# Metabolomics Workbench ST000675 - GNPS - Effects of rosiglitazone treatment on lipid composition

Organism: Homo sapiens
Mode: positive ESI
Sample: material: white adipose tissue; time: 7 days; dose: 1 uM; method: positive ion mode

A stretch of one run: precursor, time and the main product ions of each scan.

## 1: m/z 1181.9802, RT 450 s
m/z = 589.481 | i = 24
m/z = 615.493 | i = 100
m/z = 1181.981 | i = 20

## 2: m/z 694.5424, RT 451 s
m/z = 397.301 | i = 4
m/z = 407.257 | i = 4
m/z = 421.294 | i = 6
m/z = 575.505 | i = 14
m/z = 579.533 | i = 100
m/z = 694.549 | i = 36

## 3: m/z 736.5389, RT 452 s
m/z = 74.100 | i = 9
m/z = 437.326 | i = 37
m/z = 439.341 | i = 57
m/z = 463.345 | i = 11
m/z = 465.356 | i = 82
m/z = 491.374 | i = 82
m/z = 493.386 | i = 26
m/z = 547.470 | i = 100
m/z = 719.577 | i = 8
m/z = 736.534 | i = 77

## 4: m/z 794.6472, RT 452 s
m/z = 132.139 | i = 29
m/z = 467.409 | i = 5
m/z = 495.366 | i = 18
m/z = 497.386 | i = 6
m/z = 521.382 | i = 10
m/z = 603.532 | i = 24
m/z = 743.619 | i = 5
m/z = 759.608 | i = 34
m/z = 777.606 | i = 6
m/z = 794.644 | i = 100

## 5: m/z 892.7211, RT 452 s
m/z = 277.216 | i = 9
m/z = 547.473 | i = 8
m/z = 563.465 | i = 14
m/z = 585.447 | i = 10
m/z = 589.479 | i = 19
m/z = 601.445 | i = 22
m/z = 839.674 | i = 7
m/z = 841.685 | i = 14
m/z = 857.681 | i = 24
m/z = 892.717 | i = 100

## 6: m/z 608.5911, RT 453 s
m/z = 311.259 | i = 78
m/z = 313.276 | i = 33
m/z = 337.272 | i = 41
m/z = 383.140 | i = 30
m/z = 440.204 | i = 39
m/z = 496.270 | i = 100
m/z = 552.330 | i = 95
m/z = 573.477 | i = 86
m/z = 591.361 | i = 29
m/z = 591.507 | i = 55

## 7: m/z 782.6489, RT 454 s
m/z = 227.127 | i = 16
m/z = 481.352 | i = 3
m/z = 483.367 | i = 32
m/z = 491.373 | i = 15
m/z = 509.381 | i = 55
m/z = 577.518 | i = 32
m/z = 641.585 | i = 8
m/z = 747.609 | i = 43
m/z = 765.624 | i = 5
m/z = 782.643 | i = 100

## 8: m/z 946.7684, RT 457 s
m/z = 615.495 | i = 5
m/z = 617.513 | i = 5
m/z = 629.478 | i = 6
m/z = 793.639 | i = 7
m/z = 811.638 | i = 6
m/z = 877.727 | i = 9
m/z = 893.717 | i = 14
m/z = 911.729 | i = 15
m/z = 929.742 | i = 4
m/z = 946.762 | i = 100

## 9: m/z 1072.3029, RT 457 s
m/z = 281.052 | i = 7
m/z = 341.021 | i = 7
m/z = 355.071 | i = 17
m/z = 371.103 | i = 11
m/z = 429.089 | i = 12
m/z = 445.106 | i = 5
m/z = 445.126 | i = 5
m/z = 503.107 | i = 6
m/z = 1037.270 | i = 9
m/z = 1072.308 | i = 100

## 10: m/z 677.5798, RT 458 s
m/z = 59.064 | i = 56
m/z = 379.285 | i = 92
m/z = 380.288 | i = 100
m/z = 381.296 | i = 16
m/z = 382.304 | i = 17
m/z = 489.391 | i = 20
m/z = 490.398 | i = 36
m/z = 579.532 | i = 10
m/z = 600.506 | i = 66
m/z = 660.527 | i = 59

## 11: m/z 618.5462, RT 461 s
m/z = 238.255 | i = 6
m/z = 264.274 | i = 8
m/z = 266.282 | i = 5
m/z = 335.260 | i = 100
m/z = 337.277 | i = 96
m/z = 583.518 | i = 12
m/z = 600.582 | i = 11
m/z = 601.506 | i = 10
m/z = 601.533 | i = 27
m/z = 618.546 | i = 64

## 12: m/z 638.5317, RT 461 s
m/z = 337.274 | i = 6
m/z = 338.278 | i = 11
m/z = 339.284 | i = 14
m/z = 340.292 | i = 13
m/z = 341.273 | i = 5
m/z = 341.295 | i = 9
m/z = 379.285 | i = 4
m/z = 602.524 | i = 5
m/z = 603.526 | i = 100
m/z = 621.538 | i = 14

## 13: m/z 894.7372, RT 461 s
m/z = 549.488 | i = 6
m/z = 563.467 | i = 23
m/z = 587.464 | i = 17
m/z = 591.498 | i = 17
m/z = 603.462 | i = 23
m/z = 825.693 | i = 4
m/z = 841.686 | i = 6
m/z = 843.703 | i = 8
m/z = 859.700 | i = 13
m/z = 894.734 | i = 100

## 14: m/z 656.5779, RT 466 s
m/z = 88.114 | i = 47
m/z = 281.016 | i = 34
m/z = 309.046 | i = 68
m/z = 325.027 | i = 12
m/z = 337.077 | i = 18
m/z = 549.288 | i = 26
m/z = 591.375 | i = 100
m/z = 621.408 | i = 25
m/z = 621.436 | i = 15
m/z = 639.422 | i = 29

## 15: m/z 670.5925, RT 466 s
m/z = 88.114 | i = 15
m/z = 102.129 | i = 6
m/z = 313.280 | i = 6
m/z = 397.296 | i = 58
m/z = 411.344 | i = 9
m/z = 439.373 | i = 9
m/z = 523.463 | i = 5
m/z = 523.482 | i = 12
m/z = 551.505 | i = 100
m/z = 653.547 | i = 8

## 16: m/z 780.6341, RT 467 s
m/z = 465.380 | i = 5
m/z = 481.355 | i = 7
m/z = 491.410 | i = 4
m/z = 507.369 | i = 20
m/z = 509.390 | i = 4
m/z = 577.518 | i = 6
m/z = 601.511 | i = 4
m/z = 745.621 | i = 13
m/z = 763.626 | i = 5
m/z = 780.633 | i = 100

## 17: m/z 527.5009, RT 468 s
m/z = 229.217 | i = 11
m/z = 257.211 | i = 3
m/z = 285.243 | i = 100
m/z = 509.352 | i = 13
m/z = 509.488 | i = 96
m/z = 509.515 | i = 4
m/z = 527.498 | i = 54

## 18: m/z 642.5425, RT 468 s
m/z = 240.270 | i = 5
m/z = 293.228 | i = 3
m/z = 311.254 | i = 4
m/z = 313.278 | i = 3
m/z = 355.290 | i = 4
m/z = 385.273 | i = 100
m/z = 387.294 | i = 2
m/z = 607.533 | i = 6
m/z = 625.515 | i = 15
m/z = 642.534 | i = 64

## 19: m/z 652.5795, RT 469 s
m/z = 354.311 | i = 51
m/z = 381.298 | i = 84
m/z = 409.332 | i = 80
m/z = 435.343 | i = 57
m/z = 437.362 | i = 96
m/z = 463.378 | i = 100
m/z = 491.407 | i = 62
m/z = 519.445 | i = 69
m/z = 617.537 | i = 81
m/z = 635.542 | i = 51

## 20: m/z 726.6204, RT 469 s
m/z = 339.286 | i = 7
m/z = 381.301 | i = 8
m/z = 453.354 | i = 22
m/z = 481.388 | i = 8
m/z = 523.476 | i = 7
m/z = 537.450 | i = 7
m/z = 549.486 | i = 15
m/z = 577.515 | i = 15
m/z = 691.582 | i = 11
m/z = 726.616 | i = 100

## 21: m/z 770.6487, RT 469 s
m/z = 213.112 | i = 4
m/z = 439.378 | i = 5
m/z = 463.381 | i = 3
m/z = 469.356 | i = 8
m/z = 479.377 | i = 4
m/z = 495.441 | i = 4
m/z = 497.382 | i = 18
m/z = 579.532 | i = 11
m/z = 735.611 | i = 10
m/z = 770.641 | i = 100

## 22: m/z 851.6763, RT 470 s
m/z = 309.277 | i = 9
m/z = 521.465 | i = 4
m/z = 522.455 | i = 4
m/z = 552.501 | i = 6
m/z = 577.510 | i = 8
m/z = 578.517 | i = 16
m/z = 692.546 | i = 7
m/z = 816.675 | i = 16
m/z = 834.689 | i = 6
m/z = 851.670 | i = 100

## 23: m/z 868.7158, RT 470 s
m/z = 309.279 | i = 28
m/z = 523.468 | i = 12
m/z = 577.428 | i = 3
m/z = 577.450 | i = 3
m/z = 693.565 | i = 3
m/z = 799.673 | i = 6
m/z = 817.679 | i = 3
m/z = 833.680 | i = 5
m/z = 851.660 | i = 47
m/z = 868.709 | i = 100

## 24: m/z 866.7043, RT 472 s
m/z = 507.368 | i = 11
m/z = 521.458 | i = 13
m/z = 559.432 | i = 8
m/z = 575.503 | i = 10
m/z = 587.466 | i = 8
m/z = 691.552 | i = 7
m/z = 815.673 | i = 16
m/z = 831.668 | i = 10
m/z = 849.677 | i = 8
m/z = 866.703 | i = 100

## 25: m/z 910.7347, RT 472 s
m/z = 493.381 | i = 2
m/z = 549.484 | i = 11
m/z = 551.501 | i = 6
m/z = 577.506 | i = 2
m/z = 603.461 | i = 4
m/z = 825.701 | i = 4
m/z = 841.690 | i = 11
m/z = 859.713 | i = 2
m/z = 892.719 | i = 2
m/z = 910.729 | i = 100

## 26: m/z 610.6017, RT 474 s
m/z = 257.248 | i = 4
m/z = 311.257 | i = 12
m/z = 313.274 | i = 60
m/z = 337.275 | i = 41
m/z = 339.285 | i = 14
m/z = 355.064 | i = 6
m/z = 575.504 | i = 100
m/z = 577.500 | i = 4
m/z = 577.522 | i = 7
m/z = 593.522 | i = 4

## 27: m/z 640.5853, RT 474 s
m/z = 339.290 | i = 33
m/z = 340.294 | i = 61
m/z = 341.296 | i = 47
m/z = 603.542 | i = 2
m/z = 604.536 | i = 4
m/z = 605.542 | i = 100
m/z = 623.551 | i = 12
m/z = 640.581 | i = 59

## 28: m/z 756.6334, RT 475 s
m/z = 313.274 | i = 8
m/z = 339.286 | i = 7
m/z = 457.353 | i = 9
m/z = 465.350 | i = 5
m/z = 467.373 | i = 3
m/z = 483.366 | i = 17
m/z = 577.517 | i = 27
m/z = 579.524 | i = 3
m/z = 721.601 | i = 9
m/z = 756.631 | i = 100

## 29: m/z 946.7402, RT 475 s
m/z = 601.520 | i = 4
m/z = 613.480 | i = 5
m/z = 615.490 | i = 10
m/z = 617.512 | i = 8
m/z = 629.476 | i = 9
m/z = 631.488 | i = 5
m/z = 647.485 | i = 4
m/z = 895.736 | i = 7
m/z = 911.730 | i = 14
m/z = 946.753 | i = 100

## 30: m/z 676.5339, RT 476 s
m/z = 177.164 | i = 6
m/z = 197.081 | i = 70
m/z = 339.289 | i = 8
m/z = 355.288 | i = 11
m/z = 493.424 | i = 11
m/z = 603.540 | i = 16
m/z = 641.485 | i = 6
m/z = 659.503 | i = 54
m/z = 659.553 | i = 7
m/z = 676.540 | i = 100

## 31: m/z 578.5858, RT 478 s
m/z = 266.285 | i = 40
m/z = 284.295 | i = 5
m/z = 312.326 | i = 14
m/z = 560.576 | i = 37
m/z = 578.583 | i = 100

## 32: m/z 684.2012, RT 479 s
m/z = 207.031 | i = 3
m/z = 221.083 | i = 5
m/z = 267.000 | i = 4
m/z = 281.052 | i = 4
m/z = 324.989 | i = 3
m/z = 341.018 | i = 17
m/z = 355.072 | i = 14
m/z = 400.987 | i = 4
m/z = 429.087 | i = 25
m/z = 684.197 | i = 100

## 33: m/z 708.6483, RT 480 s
m/z = 74.098 | i = 4
m/z = 88.078 | i = 6
m/z = 88.114 | i = 100
m/z = 411.320 | i = 5
m/z = 593.539 | i = 4
m/z = 603.579 | i = 5
m/z = 626.522 | i = 4
m/z = 648.442 | i = 7
m/z = 663.449 | i = 8
m/z = 691.562 | i = 5

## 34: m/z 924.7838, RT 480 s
m/z = 467.371 | i = 26
m/z = 491.370 | i = 34
m/z = 575.502 | i = 42
m/z = 593.509 | i = 23
m/z = 615.498 | i = 28
m/z = 633.500 | i = 33
m/z = 747.614 | i = 27
m/z = 855.743 | i = 100
m/z = 871.740 | i = 45
m/z = 889.736 | i = 39

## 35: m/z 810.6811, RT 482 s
m/z = 227.128 | i = 7
m/z = 491.372 | i = 7
m/z = 509.382 | i = 34
m/z = 511.397 | i = 22
m/z = 537.412 | i = 6
m/z = 579.540 | i = 2
m/z = 605.551 | i = 19
m/z = 775.642 | i = 27
m/z = 793.657 | i = 5
m/z = 810.676 | i = 100

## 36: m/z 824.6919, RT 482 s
m/z = 309.279 | i = 9
m/z = 465.356 | i = 29
m/z = 467.374 | i = 52
m/z = 491.372 | i = 93
m/z = 493.389 | i = 22
m/z = 551.502 | i = 29
m/z = 575.503 | i = 47
m/z = 789.653 | i = 45
m/z = 807.634 | i = 27
m/z = 824.685 | i = 100

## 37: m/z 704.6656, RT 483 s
m/z = 59.065 | i = 23
m/z = 289.251 | i = 21
m/z = 381.303 | i = 49
m/z = 407.322 | i = 86
m/z = 461.365 | i = 20
m/z = 489.395 | i = 100
m/z = 517.428 | i = 98
m/z = 599.492 | i = 31
m/z = 687.527 | i = 18
m/z = 687.559 | i = 20

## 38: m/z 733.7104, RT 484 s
m/z = 88.114 | i = 22
m/z = 291.273 | i = 8
m/z = 309.279 | i = 100
m/z = 310.278 | i = 34
m/z = 477.352 | i = 8
m/z = 507.270 | i = 11
m/z = 521.448 | i = 8
m/z = 628.610 | i = 26
m/z = 651.509 | i = 16
m/z = 733.719 | i = 70

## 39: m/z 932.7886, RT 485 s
m/z = 575.503 | i = 7
m/z = 601.515 | i = 25
m/z = 615.498 | i = 53
m/z = 617.514 | i = 56
m/z = 879.721 | i = 8
m/z = 879.746 | i = 12
m/z = 879.771 | i = 7
m/z = 897.638 | i = 7
m/z = 897.750 | i = 100
m/z = 915.733 | i = 17

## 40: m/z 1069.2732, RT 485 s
m/z = 265.248 | i = 1
m/z = 309.279 | i = 23
m/z = 310.284 | i = 3
m/z = 678.578 | i = 2
m/z = 872.619 | i = 1
m/z = 956.664 | i = 1
m/z = 1060.761 | i = 5
m/z = 1060.798 | i = 1
m/z = 1065.833 | i = 1
m/z = 1069.273 | i = 100

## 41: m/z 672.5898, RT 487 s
m/z = 262.258 | i = 19
m/z = 295.246 | i = 12
m/z = 313.258 | i = 16
m/z = 387.289 | i = 27
m/z = 388.289 | i = 15
m/z = 389.296 | i = 9
m/z = 584.477 | i = 7
m/z = 637.548 | i = 37
m/z = 654.619 | i = 43
m/z = 655.562 | i = 100

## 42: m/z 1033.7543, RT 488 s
m/z = 143.156 | i = 1
m/z = 283.263 | i = 6
m/z = 309.281 | i = 14
m/z = 564.454 | i = 1
m/z = 643.535 | i = 1
m/z = 751.466 | i = 1
m/z = 984.748 | i = 1
m/z = 1025.219 | i = 1
m/z = 1025.258 | i = 1
m/z = 1033.752 | i = 100

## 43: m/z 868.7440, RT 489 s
m/z = 509.383 | i = 70
m/z = 517.386 | i = 16
m/z = 523.472 | i = 25
m/z = 535.399 | i = 100
m/z = 561.450 | i = 11
m/z = 577.518 | i = 71
m/z = 693.563 | i = 16
m/z = 773.627 | i = 30
m/z = 791.635 | i = 16
m/z = 833.688 | i = 21

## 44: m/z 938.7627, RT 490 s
m/z = 577.518 | i = 15
m/z = 587.466 | i = 3
m/z = 605.478 | i = 2
m/z = 613.479 | i = 5
m/z = 631.490 | i = 3
m/z = 851.708 | i = 2
m/z = 853.723 | i = 3
m/z = 869.719 | i = 17
m/z = 920.745 | i = 3
m/z = 938.762 | i = 100

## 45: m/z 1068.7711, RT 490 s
m/z = 309.281 | i = 72
m/z = 463.275 | i = 4
m/z = 577.511 | i = 6
m/z = 1008.623 | i = 5
m/z = 1060.267 | i = 17
m/z = 1068.760 | i = 100

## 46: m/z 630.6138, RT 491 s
m/z = 266.285 | i = 26
m/z = 355.286 | i = 21
m/z = 356.288 | i = 47
m/z = 357.291 | i = 37
m/z = 384.320 | i = 27
m/z = 385.323 | i = 28
m/z = 497.447 | i = 25
m/z = 525.478 | i = 25
m/z = 612.607 | i = 44
m/z = 630.612 | i = 100

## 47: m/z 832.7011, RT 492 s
m/z = 517.425 | i = 6
m/z = 519.439 | i = 12
m/z = 535.435 | i = 12
m/z = 543.438 | i = 6
m/z = 545.455 | i = 12
m/z = 589.483 | i = 7
m/z = 597.487 | i = 7
m/z = 797.662 | i = 65
m/z = 815.666 | i = 6
m/z = 832.692 | i = 100

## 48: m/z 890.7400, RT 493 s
m/z = 549.482 | i = 23
m/z = 561.493 | i = 29
m/z = 613.495 | i = 25
m/z = 617.437 | i = 63
m/z = 729.559 | i = 21
m/z = 730.564 | i = 100
m/z = 744.575 | i = 28
m/z = 855.679 | i = 35
m/z = 855.706 | i = 49
m/z = 873.688 | i = 78

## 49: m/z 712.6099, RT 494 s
m/z = 101.116 | i = 4
m/z = 102.129 | i = 20
m/z = 439.344 | i = 17
m/z = 467.366 | i = 12
m/z = 523.470 | i = 80
m/z = 551.489 | i = 6
m/z = 551.506 | i = 11
m/z = 579.534 | i = 14
m/z = 695.599 | i = 4
m/z = 712.608 | i = 100

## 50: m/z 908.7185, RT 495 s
m/z = 575.502 | i = 5
m/z = 577.515 | i = 8
m/z = 591.498 | i = 8
m/z = 616.492 | i = 7
m/z = 617.508 | i = 8
m/z = 619.526 | i = 6
m/z = 855.731 | i = 5
m/z = 873.737 | i = 24
m/z = 891.734 | i = 9
m/z = 908.712 | i = 100

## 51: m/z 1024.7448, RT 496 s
m/z = 309.281 | i = 15
m/z = 413.256 | i = 3
m/z = 414.268 | i = 3
m/z = 579.537 | i = 2
m/z = 633.516 | i = 2
m/z = 634.497 | i = 3
m/z = 971.728 | i = 2
m/z = 1007.709 | i = 2
m/z = 1016.251 | i = 4
m/z = 1024.750 | i = 100

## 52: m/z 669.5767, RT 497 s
m/z = 59.064 | i = 11
m/z = 355.298 | i = 2
m/z = 381.310 | i = 2
m/z = 412.323 | i = 1
m/z = 549.488 | i = 11
m/z = 652.522 | i = 1
m/z = 669.568 | i = 100

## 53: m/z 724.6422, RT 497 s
m/z = 88.114 | i = 48
m/z = 425.325 | i = 2
m/z = 451.342 | i = 5
m/z = 465.394 | i = 6
m/z = 493.425 | i = 7
m/z = 521.456 | i = 9
m/z = 549.490 | i = 2
m/z = 577.515 | i = 21
m/z = 605.542 | i = 2
m/z = 724.638 | i = 100

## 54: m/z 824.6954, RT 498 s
m/z = 495.440 | i = 27
m/z = 517.423 | i = 12
m/z = 521.456 | i = 10
m/z = 533.419 | i = 17
m/z = 551.503 | i = 9
m/z = 561.448 | i = 12
m/z = 589.482 | i = 15
m/z = 773.661 | i = 13
m/z = 789.656 | i = 14
m/z = 824.694 | i = 100

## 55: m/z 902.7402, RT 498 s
m/z = 573.483 | i = 6
m/z = 575.503 | i = 5
m/z = 577.518 | i = 25
m/z = 589.479 | i = 7
m/z = 603.531 | i = 8
m/z = 629.474 | i = 9
m/z = 631.492 | i = 5
m/z = 867.698 | i = 12
m/z = 885.703 | i = 29
m/z = 902.733 | i = 100

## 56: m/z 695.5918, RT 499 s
m/z = 59.064 | i = 15
m/z = 323.227 | i = 1
m/z = 420.316 | i = 1
m/z = 580.536 | i = 26
m/z = 635.504 | i = 1
m/z = 678.586 | i = 1
m/z = 693.380 | i = 3
m/z = 695.588 | i = 100

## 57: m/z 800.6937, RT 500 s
m/z = 439.348 | i = 10
m/z = 467.374 | i = 100
m/z = 491.390 | i = 7
m/z = 551.508 | i = 31
m/z = 573.489 | i = 7
m/z = 597.481 | i = 6
m/z = 599.503 | i = 15
m/z = 740.623 | i = 6
m/z = 765.656 | i = 28
m/z = 783.608 | i = 6

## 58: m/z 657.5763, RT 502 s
m/z = 381.302 | i = 6
m/z = 382.305 | i = 16
m/z = 383.305 | i = 20
m/z = 384.315 | i = 17
m/z = 385.319 | i = 11
m/z = 386.328 | i = 7
m/z = 551.494 | i = 12
m/z = 552.494 | i = 31
m/z = 580.536 | i = 6
m/z = 657.573 | i = 100

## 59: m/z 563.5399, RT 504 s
m/z = 55.057 | i = 3
m/z = 163.141 | i = 5
m/z = 521.489 | i = 2
m/z = 563.532 | i = 100

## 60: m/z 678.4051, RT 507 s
m/z = 379.293 | i = 100
m/z = 383.320 | i = 50
m/z = 407.318 | i = 17

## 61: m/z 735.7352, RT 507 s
m/z = 88.115 | i = 32
m/z = 130.161 | i = 1
m/z = 262.253 | i = 6
m/z = 280.261 | i = 1
m/z = 479.366 | i = 1
m/z = 521.448 | i = 1
m/z = 612.618 | i = 3
m/z = 630.618 | i = 22
m/z = 648.636 | i = 10
m/z = 735.733 | i = 100

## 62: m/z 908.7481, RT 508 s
m/z = 575.501 | i = 7
m/z = 577.518 | i = 18
m/z = 591.496 | i = 8
m/z = 593.512 | i = 5
m/z = 597.485 | i = 2
m/z = 617.513 | i = 29
m/z = 855.743 | i = 10
m/z = 873.751 | i = 18
m/z = 891.738 | i = 7
m/z = 908.745 | i = 100

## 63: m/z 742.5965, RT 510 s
m/z = 161.133 | i = 3
m/z = 313.274 | i = 25
m/z = 445.329 | i = 9
m/z = 451.379 | i = 3
m/z = 519.440 | i = 39
m/z = 525.393 | i = 12
m/z = 551.502 | i = 100
m/z = 569.510 | i = 4
m/z = 707.621 | i = 3
m/z = 742.600 | i = 69

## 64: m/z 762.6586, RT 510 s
m/z = 74.098 | i = 10
m/z = 100.114 | i = 4
m/z = 184.074 | i = 2
m/z = 313.266 | i = 1
m/z = 448.319 | i = 2
m/z = 506.406 | i = 1
m/z = 573.482 | i = 3
m/z = 575.497 | i = 4
m/z = 577.519 | i = 3
m/z = 762.656 | i = 100

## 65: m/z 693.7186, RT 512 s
m/z = 88.114 | i = 19
m/z = 337.274 | i = 10
m/z = 338.277 | i = 11
m/z = 395.351 | i = 17
m/z = 396.350 | i = 18
m/z = 630.620 | i = 13
m/z = 648.627 | i = 9
m/z = 658.581 | i = 100
m/z = 676.596 | i = 16
m/z = 693.719 | i = 54

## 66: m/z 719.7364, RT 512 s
m/z = 88.114 | i = 39
m/z = 421.331 | i = 7
m/z = 422.339 | i = 6
m/z = 547.474 | i = 5
m/z = 604.540 | i = 8
m/z = 632.629 | i = 16
m/z = 684.570 | i = 5
m/z = 701.660 | i = 7
m/z = 702.571 | i = 5
m/z = 719.735 | i = 100

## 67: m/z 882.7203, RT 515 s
m/z = 549.486 | i = 8
m/z = 585.450 | i = 7
m/z = 587.464 | i = 5
m/z = 590.486 | i = 6
m/z = 591.493 | i = 18
m/z = 829.726 | i = 4
m/z = 847.729 | i = 13
m/z = 864.674 | i = 4
m/z = 865.698 | i = 15
m/z = 882.716 | i = 100

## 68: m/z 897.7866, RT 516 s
m/z = 551.505 | i = 52
m/z = 552.506 | i = 87
m/z = 589.482 | i = 51
m/z = 590.484 | i = 100
m/z = 606.478 | i = 22
m/z = 615.497 | i = 22
m/z = 624.489 | i = 24
m/z = 722.598 | i = 58
m/z = 846.725 | i = 45
m/z = 862.714 | i = 18

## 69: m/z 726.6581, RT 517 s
m/z = 88.114 | i = 36
m/z = 453.357 | i = 3
m/z = 467.409 | i = 16
m/z = 495.443 | i = 22
m/z = 523.472 | i = 10
m/z = 549.477 | i = 2
m/z = 579.535 | i = 2
m/z = 709.576 | i = 2
m/z = 709.608 | i = 2
m/z = 726.654 | i = 100

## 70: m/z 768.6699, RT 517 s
m/z = 313.274 | i = 9
m/z = 339.290 | i = 7
m/z = 467.373 | i = 16
m/z = 473.363 | i = 4
m/z = 495.403 | i = 22
m/z = 545.456 | i = 14
m/z = 577.520 | i = 67
m/z = 578.519 | i = 9
m/z = 579.529 | i = 28
m/z = 768.664 | i = 100

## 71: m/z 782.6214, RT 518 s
m/z = 467.406 | i = 31
m/z = 481.385 | i = 12
m/z = 495.442 | i = 43
m/z = 509.417 | i = 53
m/z = 523.473 | i = 29
m/z = 537.450 | i = 100
m/z = 565.483 | i = 77
m/z = 577.520 | i = 63
m/z = 593.518 | i = 20
m/z = 765.656 | i = 17

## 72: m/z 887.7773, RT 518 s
m/z = 571.470 | i = 4
m/z = 572.474 | i = 10
m/z = 574.491 | i = 8
m/z = 589.480 | i = 8
m/z = 590.486 | i = 13
m/z = 598.491 | i = 10
m/z = 599.503 | i = 7
m/z = 600.505 | i = 14
m/z = 852.714 | i = 100
m/z = 870.721 | i = 6

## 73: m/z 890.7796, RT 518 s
m/z = 561.486 | i = 50
m/z = 563.503 | i = 20
m/z = 575.471 | i = 27
m/z = 591.458 | i = 28
m/z = 617.476 | i = 26
m/z = 631.490 | i = 21
m/z = 839.706 | i = 37
m/z = 855.704 | i = 100
m/z = 872.734 | i = 22
m/z = 873.720 | i = 51

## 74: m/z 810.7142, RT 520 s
m/z = 495.439 | i = 45
m/z = 519.440 | i = 48
m/z = 521.456 | i = 86
m/z = 523.471 | i = 70
m/z = 547.469 | i = 37
m/z = 549.488 | i = 17
m/z = 575.501 | i = 23
m/z = 775.679 | i = 25
m/z = 793.688 | i = 20
m/z = 810.712 | i = 100

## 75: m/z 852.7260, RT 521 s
m/z = 521.456 | i = 9
m/z = 523.471 | i = 37
m/z = 545.455 | i = 23
m/z = 549.486 | i = 18
m/z = 561.450 | i = 36
m/z = 573.486 | i = 12
m/z = 589.481 | i = 26
m/z = 801.694 | i = 22
m/z = 817.688 | i = 16
m/z = 852.722 | i = 100

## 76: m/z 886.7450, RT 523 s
m/z = 571.472 | i = 12
m/z = 573.487 | i = 22
m/z = 589.480 | i = 23
m/z = 595.471 | i = 6
m/z = 597.488 | i = 8
m/z = 599.502 | i = 24
m/z = 615.497 | i = 10
m/z = 851.710 | i = 100
m/z = 869.714 | i = 11
m/z = 886.742 | i = 92

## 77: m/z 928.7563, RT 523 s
m/z = 599.502 | i = 11
m/z = 601.516 | i = 19
m/z = 611.463 | i = 12
m/z = 613.481 | i = 16
m/z = 629.476 | i = 10
m/z = 875.711 | i = 11
m/z = 877.724 | i = 29
m/z = 893.719 | i = 26
m/z = 910.741 | i = 8
m/z = 928.753 | i = 100

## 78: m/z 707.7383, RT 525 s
m/z = 408.319 | i = 17
m/z = 409.333 | i = 18
m/z = 410.335 | i = 16
m/z = 433.333 | i = 16
m/z = 434.334 | i = 20
m/z = 491.407 | i = 18
m/z = 523.471 | i = 30
m/z = 524.473 | i = 100
m/z = 602.521 | i = 19
m/z = 707.735 | i = 31

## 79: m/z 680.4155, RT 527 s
m/z = 381.305 | i = 39
m/z = 383.316 | i = 100
m/z = 407.314 | i = 97
m/z = 495.266 | i = 72
m/z = 575.504 | i = 60
m/z = 575.523 | i = 30
m/z = 607.388 | i = 87
m/z = 663.445 | i = 58
m/z = 663.460 | i = 47
m/z = 663.475 | i = 58

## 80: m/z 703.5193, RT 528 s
m/z = 685.616 | i = 2
m/z = 703.523 | i = 100

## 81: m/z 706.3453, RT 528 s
m/z = 313.274 | i = 10
m/z = 409.327 | i = 14
m/z = 433.318 | i = 12
m/z = 433.336 | i = 23
m/z = 461.363 | i = 35
m/z = 463.358 | i = 9
m/z = 467.394 | i = 12
m/z = 523.473 | i = 100
m/z = 575.485 | i = 15
m/z = 601.513 | i = 7

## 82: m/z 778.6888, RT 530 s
m/z = 88.115 | i = 35
m/z = 505.386 | i = 3
m/z = 519.442 | i = 4
m/z = 521.454 | i = 12
m/z = 547.469 | i = 10
m/z = 549.485 | i = 11
m/z = 575.501 | i = 65
m/z = 577.518 | i = 6
m/z = 761.629 | i = 3
m/z = 778.679 | i = 100

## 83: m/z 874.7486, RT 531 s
m/z = 561.486 | i = 7
m/z = 575.501 | i = 34
m/z = 577.491 | i = 25
m/z = 589.493 | i = 4
m/z = 601.498 | i = 28
m/z = 603.501 | i = 7
m/z = 615.499 | i = 4
m/z = 839.706 | i = 29
m/z = 857.692 | i = 18
m/z = 874.749 | i = 100

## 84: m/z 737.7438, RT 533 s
m/z = 436.351 | i = 38
m/z = 437.355 | i = 72
m/z = 438.362 | i = 89
m/z = 439.368 | i = 83
m/z = 440.371 | i = 60
m/z = 520.435 | i = 31
m/z = 550.477 | i = 29
m/z = 603.523 | i = 41
m/z = 604.526 | i = 100
m/z = 720.608 | i = 35

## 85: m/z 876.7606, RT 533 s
m/z = 559.473 | i = 9
m/z = 561.485 | i = 18
m/z = 573.484 | i = 14
m/z = 577.516 | i = 17
m/z = 587.500 | i = 15
m/z = 599.501 | i = 12
m/z = 603.531 | i = 11
m/z = 841.725 | i = 100
m/z = 859.706 | i = 12
m/z = 876.752 | i = 96

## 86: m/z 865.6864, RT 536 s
m/z = 547.471 | i = 15
m/z = 548.475 | i = 24
m/z = 550.492 | i = 27
m/z = 574.490 | i = 27
m/z = 575.502 | i = 22
m/z = 576.506 | i = 40
m/z = 602.523 | i = 16
m/z = 830.730 | i = 64
m/z = 848.738 | i = 18
m/z = 865.690 | i = 100

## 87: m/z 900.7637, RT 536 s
m/z = 467.377 | i = 5
m/z = 575.503 | i = 6
m/z = 599.501 | i = 5
m/z = 601.473 | i = 13
m/z = 601.511 | i = 23
m/z = 603.518 | i = 20
m/z = 627.463 | i = 11
m/z = 865.721 | i = 13
m/z = 883.700 | i = 42
m/z = 900.761 | i = 100

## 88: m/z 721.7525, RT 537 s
m/z = 88.114 | i = 40
m/z = 337.283 | i = 10
m/z = 423.349 | i = 9
m/z = 424.356 | i = 13
m/z = 538.491 | i = 11
m/z = 576.508 | i = 10
m/z = 634.647 | i = 15
m/z = 686.619 | i = 59
m/z = 704.630 | i = 17
m/z = 721.752 | i = 100

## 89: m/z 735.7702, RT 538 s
m/z = 435.347 | i = 28
m/z = 436.351 | i = 42
m/z = 437.363 | i = 42
m/z = 438.365 | i = 72
m/z = 462.365 | i = 42
m/z = 490.396 | i = 46
m/z = 547.469 | i = 30
m/z = 548.474 | i = 100
m/z = 576.506 | i = 41
m/z = 602.521 | i = 67

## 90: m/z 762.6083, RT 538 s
m/z = 463.376 | i = 52
m/z = 464.379 | i = 100
m/z = 465.385 | i = 100
m/z = 466.397 | i = 52
m/z = 467.398 | i = 44
m/z = 490.395 | i = 45
m/z = 491.400 | i = 50
m/z = 575.496 | i = 63
m/z = 601.507 | i = 69
m/z = 745.621 | i = 86

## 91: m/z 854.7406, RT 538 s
m/z = 313.273 | i = 2
m/z = 523.471 | i = 26
m/z = 547.471 | i = 21
m/z = 551.503 | i = 20
m/z = 563.467 | i = 17
m/z = 575.502 | i = 7
m/z = 591.497 | i = 5
m/z = 598.489 | i = 3
m/z = 819.704 | i = 2
m/z = 854.735 | i = 100

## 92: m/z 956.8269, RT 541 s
m/z = 88.114 | i = 38
m/z = 601.516 | i = 38
m/z = 615.499 | i = 12
m/z = 627.533 | i = 25
m/z = 639.499 | i = 29
m/z = 641.514 | i = 16
m/z = 903.749 | i = 19
m/z = 905.754 | i = 100
m/z = 921.746 | i = 80
m/z = 938.776 | i = 23

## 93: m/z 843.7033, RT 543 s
m/z = 277.216 | i = 7
m/z = 549.487 | i = 19
m/z = 561.452 | i = 7
m/z = 575.504 | i = 1
m/z = 587.463 | i = 31
m/z = 589.479 | i = 14
m/z = 615.496 | i = 10
m/z = 719.581 | i = 1
m/z = 843.703 | i = 100

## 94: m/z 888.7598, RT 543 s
m/z = 573.487 | i = 12
m/z = 575.503 | i = 36
m/z = 589.482 | i = 38
m/z = 591.496 | i = 36
m/z = 601.518 | i = 33
m/z = 615.496 | i = 28
m/z = 617.510 | i = 13
m/z = 853.726 | i = 52
m/z = 871.731 | i = 31
m/z = 888.758 | i = 100

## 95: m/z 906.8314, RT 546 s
m/z = 277.216 | i = 20
m/z = 573.485 | i = 25
m/z = 577.514 | i = 100
m/z = 589.479 | i = 75
m/z = 599.500 | i = 32
m/z = 615.493 | i = 96
m/z = 853.722 | i = 28
m/z = 855.737 | i = 67
m/z = 871.732 | i = 52
m/z = 888.759 | i = 26

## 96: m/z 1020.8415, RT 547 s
m/z = 577.439 | i = 5
m/z = 603.524 | i = 4
m/z = 843.704 | i = 5
m/z = 951.799 | i = 15
m/z = 967.807 | i = 14
m/z = 969.776 | i = 5
m/z = 969.812 | i = 14
m/z = 985.804 | i = 36
m/z = 1003.811 | i = 6
m/z = 1020.846 | i = 100

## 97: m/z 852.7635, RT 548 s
m/z = 535.471 | i = 24
m/z = 537.486 | i = 55
m/z = 549.482 | i = 18
m/z = 551.500 | i = 22
m/z = 561.486 | i = 53
m/z = 563.501 | i = 44
m/z = 575.503 | i = 26
m/z = 579.535 | i = 20
m/z = 817.719 | i = 19
m/z = 852.756 | i = 100

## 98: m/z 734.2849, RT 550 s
m/z = 437.360 | i = 30
m/z = 461.355 | i = 3
m/z = 461.377 | i = 12
m/z = 463.362 | i = 6
m/z = 549.485 | i = 35
m/z = 551.501 | i = 100
m/z = 601.511 | i = 15

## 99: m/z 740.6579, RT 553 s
m/z = 440.379 | i = 8
m/z = 441.387 | i = 9
m/z = 442.385 | i = 6
m/z = 466.386 | i = 11
m/z = 467.391 | i = 11
m/z = 552.500 | i = 6
m/z = 553.502 | i = 5
m/z = 577.511 | i = 6
m/z = 578.511 | i = 8
m/z = 740.656 | i = 100

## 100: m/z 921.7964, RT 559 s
m/z = 592.539 | i = 9
m/z = 602.520 | i = 27
m/z = 603.525 | i = 41
m/z = 604.529 | i = 39
m/z = 605.537 | i = 12
m/z = 606.544 | i = 10
m/z = 868.767 | i = 9
m/z = 885.781 | i = 9
m/z = 886.781 | i = 100
m/z = 904.795 | i = 8
